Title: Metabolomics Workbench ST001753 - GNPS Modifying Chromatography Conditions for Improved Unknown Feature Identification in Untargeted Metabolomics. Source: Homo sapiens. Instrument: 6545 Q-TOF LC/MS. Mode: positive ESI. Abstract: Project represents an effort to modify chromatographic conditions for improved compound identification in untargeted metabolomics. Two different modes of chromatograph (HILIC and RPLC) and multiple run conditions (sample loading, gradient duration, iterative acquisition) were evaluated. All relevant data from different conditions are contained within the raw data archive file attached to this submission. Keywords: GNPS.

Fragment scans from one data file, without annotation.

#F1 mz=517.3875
strong (>30%): 237.1444 517.3872
medium (5-30%): 64.9772 90.9786 195.0984 226.9503 238.1467 303.2300 321.2337 403.2807
weak (<5%): 157.0647 177.1626 223.1718 235.1222 249.1823 267.1304 275.2677 276.0281 295.2221 299.2263 304.2296 343.0699 453.3763 461.2216 463.3460 474.1506 485.3581 499.7631

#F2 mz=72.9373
strong (>30%): 45.0341 55.9347 72.9375
medium (5-30%): 42.0334 43.0547 44.0498 55.0549
weak (<5%): 42.9992 55.0764

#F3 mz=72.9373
strong (>30%): 55.9350 72.9373
medium (5-30%): 42.0342 45.0337
weak (<5%): 43.0183 43.1060 45.0525 45.1129 45.1760 45.3023 55.9630

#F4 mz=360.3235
strong (>30%): 85.1012 360.3245
medium (5-30%): 64.9776 71.0832 74.0941 93.0684 100.1132 117.0673 123.1180 125.8713 153.0680 216.8800 224.7934 286.7206 295.0086 313.8563 321.8106 327.8405 342.3083 343.1082
weak (<5%): 136.0565 238.0844 240.2598 256.9063 268.2954 270.8591 284.8751 343.2665

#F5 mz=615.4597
strong (>30%): 615.4574
medium (5-30%): 337.2336
weak (<5%): 58.9596 81.0700 95.0834 147.0803 261.2167 281.2426 313.2377 319.2245 331.9131 335.2090 357.2720 360.0767 432.7883 479.8394 558.9910 562.4580 578.3774

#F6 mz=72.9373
strong (>30%): 55.9348 72.9375
medium (5-30%): 41.0267 42.0336 44.0502 44.9966 45.0341
weak (<5%): 55.9652 58.0446

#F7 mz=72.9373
strong (>30%): 45.0343 55.9347 72.9374
medium (5-30%): 41.0389 44.0493 46.9947
weak (<5%): 57.5331

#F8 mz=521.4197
strong (>30%): 57.0702 97.1021 101.0592 111.0430 129.0542 263.2370 375.3599 391.3554 485.4022 503.4063 521.4142
medium (5-30%): 83.0837 85.1019 95.0854 123.1178 129.0886 133.0964 139.1131 145.0608 165.1645 167.1452 181.1253 221.1463 223.1688 263.2723 321.2743 325.2534 349.3110

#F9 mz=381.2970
strong (>30%): 381.3011
medium (5-30%): 57.0316 71.0820 119.0527 121.0988 158.8899 196.9898 254.0930 288.7567 321.2401 340.1890 349.2651 363.3531
weak (<5%): 90.0613 218.0485 285.9083 298.9547

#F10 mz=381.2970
strong (>30%): 381.2980
medium (5-30%): 69.0727 117.9578 143.0320 149.9427 167.0318 173.0923 206.9570 233.1477 269.1453 278.8407 310.3096 312.9164 336.7789 348.9626 349.1099 349.2678 362.8876
weak (<5%): 176.9174 205.0247 214.8158 225.1562 258.7825 280.9038 294.0742 307.1512 320.9755 328.2165

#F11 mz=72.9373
strong (>30%): 55.9347 72.9371
medium (5-30%): 41.0394 43.0178 44.9927 45.0342
weak (<5%): 41.0133 41.0645 42.0351 44.0491 44.4619 45.0639

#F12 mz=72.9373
strong (>30%): 45.0336 55.9347 72.9369
medium (5-30%): 41.0391 44.9967 55.0549
weak (<5%): 43.0001 44.7193

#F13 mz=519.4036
strong (>30%): 239.1611
medium (5-30%): 240.1643 303.2291 519.4023
weak (<5%): 81.0703 83.0840 95.0852 100.1121 101.1150 127.0687 184.0709 217.1920 251.1968 260.1656 304.2343 321.2404 334.2831 372.2975 377.2595 390.3478 394.9856 401.3695 501.3911

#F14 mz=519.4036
strong (>30%): 239.1607
medium (5-30%): 100.1125 303.2278 519.4017
weak (<5%): 71.0871 73.0467 74.0952 84.0881 97.1001 101.1165 111.0430 121.1024 139.0852 153.1263 188.9204 193.1933 221.1501 232.2090 237.1478 240.1675 255.7709 304.2354 361.0689 364.7593 415.0299 466.3745 473.0755 503.1056

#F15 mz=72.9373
strong (>30%): 55.9342 72.9372
medium (5-30%): 41.0387 43.0189 44.9985 45.0340
weak (<5%): 45.9199 55.0539 55.9656

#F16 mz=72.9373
strong (>30%): 55.9348 72.9372
medium (5-30%): 44.9976 45.0340 55.0541
weak (<5%): 41.0385 44.0496

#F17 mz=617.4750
strong (>30%): 617.4737
medium (5-30%): 339.2487
weak (<5%): 171.1002 189.0232 199.0696 296.8899 337.2273 481.8272 582.0895 591.3802

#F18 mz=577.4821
strong (>30%): 185.1158 279.2306 391.3563 559.4694 577.4860
medium (5-30%): 75.1011 83.0861 97.1005 139.1113 167.1050 167.1439 177.1627 181.1199 185.1526 207.2050 213.1438 245.2255 261.2183 263.2385 277.2142 288.9231 295.2259 357.3513 375.3572 435.3493 523.4526 541.4579 560.4713

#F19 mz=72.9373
strong (>30%): 45.0330 55.9349 72.9372
medium (5-30%): 41.0377 42.0337 43.0168 44.0501
weak (<5%): 45.0150 45.0571

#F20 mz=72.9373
strong (>30%): 45.0339 55.9347 72.9370
medium (5-30%): 41.0383 42.0341 44.0492 44.9973 45.0535 57.0523
weak (<5%): 42.0469 43.0179 55.0532 55.9626

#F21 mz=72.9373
strong (>30%): 45.0335 55.9349 72.9375
medium (5-30%): 41.0393 43.0008 44.0487 44.9983
weak (<5%): 43.0284 44.1119 56.9041

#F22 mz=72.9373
strong (>30%): 55.9344 72.9374
medium (5-30%): 42.0348 43.0177 45.0158 45.0339
weak (<5%): 44.0498 45.0537 45.3195

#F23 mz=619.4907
strong (>30%): 619.4877
medium (5-30%): 339.2472
weak (<5%): 46.0652 201.0901 303.2312 323.2277 339.3558 340.2574 341.2526 357.2451 401.9880 404.9505 413.0641 441.2963 489.8428 528.4057 573.4800 582.9024

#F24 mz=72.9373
strong (>30%): 45.0340 55.9349 72.9371
medium (5-30%): 41.0396 46.0644
weak (<5%): 41.0134 43.0537 44.0121 45.0580 55.9660 55.9885

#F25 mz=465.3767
strong (>30%): 46.0657
medium (5-30%): 47.0685 71.0865 149.0221
weak (<5%): 41.0392 72.0888 74.0973 151.0971 191.0634 209.9440 235.1366 251.1090 286.8393 333.2761 341.2459 356.7984 371.0868 379.1077 385.2875 389.7975 396.7676 419.8692 429.3381

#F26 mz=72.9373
strong (>30%): 55.9344 72.9374
medium (5-30%): 41.0390 44.0488 44.9915 45.0339
weak (<5%): 44.0630 55.9603 55.9717 56.3014 56.4424

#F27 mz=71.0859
strong (>30%): 41.0382 55.9352
medium (5-30%): 43.0538 53.6483 53.9387 55.9631
weak (<5%): 45.2014

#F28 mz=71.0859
strong (>30%): 41.0401 43.0548 53.9396
medium (5-30%): 56.0277

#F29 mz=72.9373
strong (>30%): 45.0337 55.9344 72.9376
medium (5-30%): 41.0399 43.0184 44.0132 53.0377
weak (<5%): 43.2454 45.5462

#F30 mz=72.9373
strong (>30%): 55.9352 72.9377
medium (5-30%): 41.0263 41.0385 42.0344 45.5069 56.0493
weak (<5%): 45.0337 55.9638 68.3525
